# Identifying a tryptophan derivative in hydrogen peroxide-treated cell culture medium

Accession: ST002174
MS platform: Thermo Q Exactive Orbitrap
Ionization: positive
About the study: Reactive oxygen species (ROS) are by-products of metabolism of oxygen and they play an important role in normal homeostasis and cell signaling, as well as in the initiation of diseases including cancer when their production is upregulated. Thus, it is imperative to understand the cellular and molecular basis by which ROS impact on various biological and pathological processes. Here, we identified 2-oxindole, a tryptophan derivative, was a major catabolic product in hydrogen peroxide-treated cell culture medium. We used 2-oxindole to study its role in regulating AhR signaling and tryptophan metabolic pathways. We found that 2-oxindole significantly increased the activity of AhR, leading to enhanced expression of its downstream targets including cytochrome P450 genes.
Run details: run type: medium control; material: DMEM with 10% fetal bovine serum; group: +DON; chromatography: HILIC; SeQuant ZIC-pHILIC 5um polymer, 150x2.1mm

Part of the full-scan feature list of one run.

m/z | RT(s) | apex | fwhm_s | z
371.1852 | 160 | 1.8e5 | 16 | -
540.4611 | 160 | 1.7e5 | 14 | 1
376.3122 | 160 | 1.6e5 | 15 | -
540.4246 | 160 | 1.5e5 | 12 | 1
351.2420 | 160 | 1.5e5 | 14 | 3
728.5576 | 160 | 1.5e5 | 24 | -
638.3355 | 160 | 1.4e5 | 14 | 1
568.4923 | 160 | 1.4e5 | 10 | -
388.2016 | 160 | 1.4e5 | 15 | -
350.2056 | 160 | 1.3e5 | 18 | -
796.5823 | 160 | 1.3e5 | 14 | -
260.6872 | 160 | 1.3e5 | 15 | -
94.9201 | 160 | 1.3e5 | 11 | -
554.1746 | 160 | 1.2e5 | 11 | -
340.3560 | 160 | 1.2e5 | 21 | -
496.3773 | 160 | 1.2e5 | 11 | -
465.4402 | 160 | 1.1e5 | 9 | -
730.5729 | 160 | 1.1e5 | 18 | -
780.5881 | 160 | 9.5e4 | 12 | -
800.6515 | 160 | 8.8e4 | 16 | -
510.4872 | 160 | 8.5e4 | 14 | -
740.5573 | 160 | 8.3e4 | 13 | -
820.6178 | 160 | 8.0e4 | 10 | 1
393.2964 | 160 | 7.9e4 | 10 | -
444.4036 | 160 | 7.9e4 | 13 | -
460.2926 | 160 | 7.8e4 | 11 | -
738.5419 | 160 | 7.5e4 | 18 | -
400.2431 | 160 | 7.1e4 | 142 | -
612.5553 | 160 | 7.0e4 | 16 | -
290.1883 | 160 | 7.0e4 | 18 | -
758.2204 | 160 | 7.0e4 | 10 | -
850.2492 | 160 | 6.9e4 | 12 | -
479.4195 | 160 | 6.5e4 | 12 | -
704.5574 | 160 | 6.4e4 | 12 | -
906.5956 | 160 | 6.3e4 | 12 | -
794.5669 | 160 | 6.2e4 | 7 | -
778.5733 | 160 | 5.7e4 | 8 | -
528.4248 | 160 | 5.6e4 | 14 | -
778.2287 | 160 | 5.5e4 | 12 | -
520.3675 | 162 | 2.8e5 | 15 | 1
704.5212 | 162 | 2.6e5 | 19 | 1
813.6826 | 162 | 2.6e5 | 28 | 1
409.3777 | 162 | 2.5e5 | 13 | -
720.5899 | 162 | 2.4e5 | 18 | 1
756.5526 | 162 | 2.3e5 | 15 | 1
792.6096 | 162 | 1.9e5 | 19 | 1
489.2259 | 162 | 1.9e5 | 19 | -
718.5375 | 162 | 1.9e5 | 24 | 1
754.5364 | 162 | 1.9e5 | 19 | 1
468.4400 | 162 | 1.8e5 | 20 | -
441.7866 | 162 | 1.8e5 | 18 | 2
772.5841 | 162 | 1.7e5 | 14 | 1
764.5576 | 162 | 1.7e5 | 19 | 1
451.3881 | 162 | 1.7e5 | 19 | -
744.5539 | 162 | 1.6e5 | 18 | 1
832.5829 | 162 | 1.5e5 | 18 | 1
352.3563 | 162 | 1.3e5 | 15 | -
83.0497 | 162 | 1.3e5 | 21 | -
419.3143 | 162 | 1.3e5 | 25 | -
868.6399 | 162 | 1.2e5 | 15 | -
842.6242 | 162 | 1.2e5 | 16 | 1
690.5417 | 162 | 1.1e5 | 24 | -
272.6870 | 162 | 1.1e5 | 19 | -
726.5422 | 162 | 1.1e5 | 23 | -
811.6656 | 162 | 1.1e5 | 22 | -
330.2087 | 162 | 1.1e5 | 11 | -
480.1559 | 162 | 9.6e4 | 12 | -
402.3354 | 162 | 9.6e4 | 20 | -
780.6326 | 162 | 9.5e4 | 16 | -
722.5099 | 162 | 9.5e4 | 10 | -
88.5623 | 162 | 8.6e4 | 10 | -
500.3933 | 162 | 8.2e4 | 8 | -
544.3673 | 162 | 8.2e4 | 12 | -
173.1323 | 162 | 7.1e4 | 13 | -
480.3359 | 162 | 6.9e4 | 12 | -
371.1000 | 162 | 6.4e4 | 12 | -
354.2419 | 162 | 6.2e4 | 11 | -
357.2137 | 162 | 6.0e4 | 12 | -
358.2403 | 162 | 5.0e4 | 8 | -
209.1531 | 164 | 2.0e5 | 25 | -
371.4455 | 164 | 1.9e5 | 13 | -
388.4808 | 164 | 1.4e5 | 12 | -
692.5576 | 164 | 1.4e5 | 24 | 1
327.2707 | 164 | 1.1e5 | 17 | -
387.3092 | 164 | 1.1e5 | 19 | -
389.1103 | 164 | 9.8e4 | 11 | -
424.3619 | 164 | 9.3e4 | 15 | -
223.0632 | 164 | 9.0e4 | 20 | -
344.2242 | 164 | 8.9e4 | 12 | -
445.3201 | 164 | 8.7e4 | 10 | -
283.1604 | 164 | 8.4e4 | 13 | -
386.3257 | 164 | 8.0e4 | 15 | -
550.2317 | 164 | 7.9e4 | 13 | -
705.5865 | 164 | 7.7e4 | 17 | -
430.2425 | 164 | 7.7e4 | 11 | -
420.3309 | 164 | 6.9e4 | 10 | -
403.3402 | 164 | 6.8e4 | 8 | -
386.3406 | 164 | 6.6e4 | 10 | -
818.6255 | 164 | 6.6e4 | 12 | -
184.0730 | 164 | 6.1e4 | 12 | -
